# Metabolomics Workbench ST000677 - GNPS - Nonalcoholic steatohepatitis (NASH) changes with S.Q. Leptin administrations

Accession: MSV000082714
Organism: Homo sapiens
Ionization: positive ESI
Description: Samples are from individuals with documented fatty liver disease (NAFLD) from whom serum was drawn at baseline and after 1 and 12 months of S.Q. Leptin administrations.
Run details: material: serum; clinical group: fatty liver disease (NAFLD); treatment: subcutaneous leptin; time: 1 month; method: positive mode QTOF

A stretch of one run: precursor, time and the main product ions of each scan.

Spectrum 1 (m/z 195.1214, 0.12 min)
strong (>30%): 195.1215
medium (5-30%): 77.0394 89.0581 98.9743 112.9668 116.9923 133.0826 158.9983 159.0206 159.0331 167.8897 177.0520
weak (<5%): 135.0455 177.1140

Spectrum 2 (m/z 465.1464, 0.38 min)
strong (>30%): 300.9442 301.1412
medium (5-30%): 104.9937 136.9396 186.9953 202.9687 218.9426 284.9727 465.1482
weak (<5%): 382.9567

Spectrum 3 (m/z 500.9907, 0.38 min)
strong (>30%): 186.9947 254.9815 255.0601 268.9986 418.9904 419.0655 500.9916
medium (5-30%): 104.9917 172.9789 336.9855 337.0642 351.0028 360.9630 433.0026

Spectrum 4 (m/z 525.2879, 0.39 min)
strong (>30%): 525.2803
medium (5-30%): 360.9583
weak (<5%): 114.8940 186.9961 268.9970 278.9011 278.9536 284.9666 344.9852 365.0825 442.9031 442.9696 447.0894 465.0201

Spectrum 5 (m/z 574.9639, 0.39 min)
strong (>30%): 186.9932 246.9512 268.9980 410.9556 433.0068 492.9633
medium (5-30%): 104.9929 284.9722 328.9507 329.0121 411.0013 411.0923 493.0168 515.2764

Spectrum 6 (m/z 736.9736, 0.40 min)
strong (>30%): 736.9746
medium (5-30%): 268.9985 408.9629 490.9640 572.9714 654.9760
weak (<5%): 244.9538 409.1113 433.0062 448.9815 515.0005 515.0261 573.0739 655.3680

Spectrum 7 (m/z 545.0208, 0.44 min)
strong (>30%): 299.0080 545.0215
medium (5-30%): 133.0863 135.0021 177.1142 205.1539 299.1140 381.0116 381.0694 463.0150 463.1191 463.2802 485.1690 536.3715

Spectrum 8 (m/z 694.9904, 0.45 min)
strong (>30%): 409.1649 425.1341 530.9932 694.9816
medium (5-30%): 284.9735 427.1366 448.9717 515.0107 530.9689 613.3129 634.8538 649.2095 659.2065 686.4332

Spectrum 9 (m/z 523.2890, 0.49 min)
strong (>30%): 523.2878
medium (5-30%): 137.0690 410.1661 425.1376
weak (<5%): 133.0836 177.1079 245.1832 387.1819 409.1692 441.1515 506.3443 514.3678 514.8412 514.8630

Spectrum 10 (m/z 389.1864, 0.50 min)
strong (>30%): 105.0698 389.1888
medium (5-30%): 106.0729 107.0749 329.0794
weak (<5%): 121.0638 122.0697 129.0546 269.1204 283.1252 329.1879 371.1825 371.2506 372.3160

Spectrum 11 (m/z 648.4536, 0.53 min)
strong (>30%): 410.1650 648.4536
medium (5-30%): 234.1845 409.1622 631.4313
weak (<5%): 89.0578 133.0860 219.1703 234.1473 387.1915 404.2075 437.1961 438.1945 646.4242

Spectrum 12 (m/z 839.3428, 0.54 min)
strong (>30%): 425.1362 453.1671
medium (5-30%): 839.3416
